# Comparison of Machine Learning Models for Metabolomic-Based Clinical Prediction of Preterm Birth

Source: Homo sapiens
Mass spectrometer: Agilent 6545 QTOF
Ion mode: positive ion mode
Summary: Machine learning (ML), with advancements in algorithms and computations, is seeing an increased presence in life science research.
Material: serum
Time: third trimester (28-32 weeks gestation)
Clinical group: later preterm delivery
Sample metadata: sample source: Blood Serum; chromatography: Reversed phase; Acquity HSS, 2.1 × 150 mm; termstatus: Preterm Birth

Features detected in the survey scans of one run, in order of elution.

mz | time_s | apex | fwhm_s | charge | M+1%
233.099 | 74 | 1.0e3 | 6 | - | -
240.999 | 74 | 8.8e2 | 6 | - | -
240.084 | 74 | 8.8e2 | 6 | - | -
201.073 | 74 | 8.2e2 | 7 | - | -
107.523 | 74 | 4.4e2 | 4 | - | -
122.096 | 74 | 4.3e2 | 5 | - | -
152.002 | 74 | 3.4e2 | 5 | - | -
146.996 | 74 | 3.4e2 | 5 | - | -
284.109 | 74 | 3.1e2 | 3 | - | -
275.109 | 75 | 6.1e2 | 7 | - | -
411.182 | 75 | 4.1e2 | 4 | - | -
178.122 | 75 | 3.8e2 | 4 | - | -
232.026 | 75 | 3.5e2 | 3 | - | -
185.984 | 75 | 4.5e2 | 9 | - | -
226.143 | 75 | 4.0e2 | 5 | - | -
199.058 | 75 | 1.0e3 | 8 | - | -
247.016 | 75 | 4.5e2 | 6 | - | -
196.973 | 75 | 3.8e2 | 8 | - | -
259.025 | 75 | 3.1e2 | 2 | - | -
170.012 | 76 | 8.5e2 | 7 | - | -
128.986 | 76 | 6.9e2 | 7 | - | -
188.000 | 76 | 6.0e2 | 15 | - | -
471.230 | 76 | 4.3e2 | 4 | - | -
106.023 | 76 | 4.2e2 | 6 | - | -
85.510 | 76 | 7.6e2 | 8 | - | -
114.965 | 76 | 3.7e2 | 3 | - | -
353.012 | 76 | 4.6e2 | 6 | - | -
100.112 | 77 | 3.4e2 | 6 | - | -
87.019 | 77 | 4.4e2 | 28 | - | -
176.029 | 77 | 6.3e2 | 5 | - | -
163.047 | 77 | 3.5e2 | 3 | - | -
215.089 | 78 | 5.0e2 | 9 | - | -
293.147 | 78 | 4.9e2 | 7 | - | -
155.030 | 78 | 3.4e2 | 4 | - | -
178.010 | 79 | 3.2e2 | 3 | - | -
85.498 | 80 | 5.3e2 | 18 | - | -
191.023 | 80 | 3.3e2 | 4 | - | -
146.974 | 81 | 2.4e2 | 3 | - | -
111.968 | 81 | 5.2e2 | 85 | - | -
189.007 | 81 | 3.8e2 | 4 | - | -
104.107 | 81 | 2.8e2 | 4 | - | -
235.048 | 82 | 5.6e2 | 7 | - | -
56.964 | 82 | 3.6e2 | 14 | - | -
86.060 | 83 | 4.0e2 | 4 | - | -
69.515 | 83 | 4.2e2 | 7 | - | -
91.006 | 83 | 3.6e2 | 16 | - | -
175.060 | 83 | 3.4e2 | 7 | - | -
142.976 | 84 | 3.5e2 | 4 | - | -
185.079 | 85 | 1.0e3 | 9 | - | -
88.509 | 85 | 7.6e2 | 130 | - | -
191.972 | 85 | 7.5e2 | 27 | - | -
269.054 | 85 | 7.5e2 | 21 | - | -
244.994 | 85 | 8.3e2 | 11 | - | -
77.998 | 85 | 2.9e2 | 2 | - | -
193.976 | 85 | 3.0e2 | 3 | - | -
107.951 | 86 | 7.4e2 | 96 | - | -
142.961 | 86 | 4.2e2 | 39 | - | -
122.019 | 86 | 3.6e2 | 7 | - | -
129.958 | 86 | 5.8e2 | 30 | - | -
109.075 | 87 | 7.3e2 | 5 | - | -
105.935 | 87 | 6.7e2 | 52 | - | -
89.940 | 87 | 5.7e2 | 114 | - | -
106.942 | 87 | 4.1e2 | 64 | - | -
131.929 | 88 | 4.3e2 | 3 | - | -
172.096 | 88 | 4.6e2 | 9 | - | -
156.966 | 88 | 2.7e2 | 6 | - | -
286.044 | 90 | 3.7e2 | 10 | - | -
159.965 | 90 | 2.9e2 | 15 | - | -
134.118 | 91 | 3.5e2 | 6 | - | -
110.009 | 91 | 3.2e2 | 4 | - | -
97.969 | 91 | 7.3e2 | 61 | - | -
139.963 | 91 | 4.2e2 | 65 | - | -
178.010 | 91 | 3.6e2 | 11 | - | -
107.966 | 92 | 3.1e2 | 5 | - | -
114.966 | 92 | 3.7e2 | 26 | - | -
198.989 | 93 | 4.8e2 | 50 | - | -
141.072 | 93 | 3.5e2 | 6 | - | -
149.018 | 94 | 6.7e2 | 6 | - | -
100.998 | 94 | 4.4e2 | 22 | - | -
235.049 | 94 | 4.0e2 | 6 | - | -
90.008 | 95 | 1.1e3 | 274 | - | -
168.063 | 95 | 7.5e2 | 8 | - | -
122.019 | 95 | 3.1e2 | 6 | - | -
202.180 | 95 | 5.3e2 | 6 | - | -
213.073 | 96 | 9.1e2 | 8 | - | -
132.004 | 96 | 2.5e2 | 4 | - | -
85.498 | 96 | 3.1e2 | 2 | - | -
131.929 | 96 | 2.7e2 | 6 | - | -
286.044 | 96 | 2.5e2 | 3 | - | -
104.008 | 97 | 3.6e2 | 5 | - | -
63.003 | 97 | 4.1e2 | 16 | - | -
77.998 | 98 | 4.1e2 | 7 | - | -
214.917 | 98 | 3.0e2 | 3 | - | -
56.964 | 98 | 3.8e2 | 3 | - | -
88.076 | 98 | 3.0e2 | 2 | - | -
110.009 | 99 | 3.0e2 | 8 | - | -
153.065 | 100 | 3.1e2 | 4 | - | -
63.003 | 100 | 4.3e2 | 2 | - | -
108.988 | 101 | 3.1e2 | 3 | - | -
155.068 | 101 | 7.1e2 | 5 | - | -
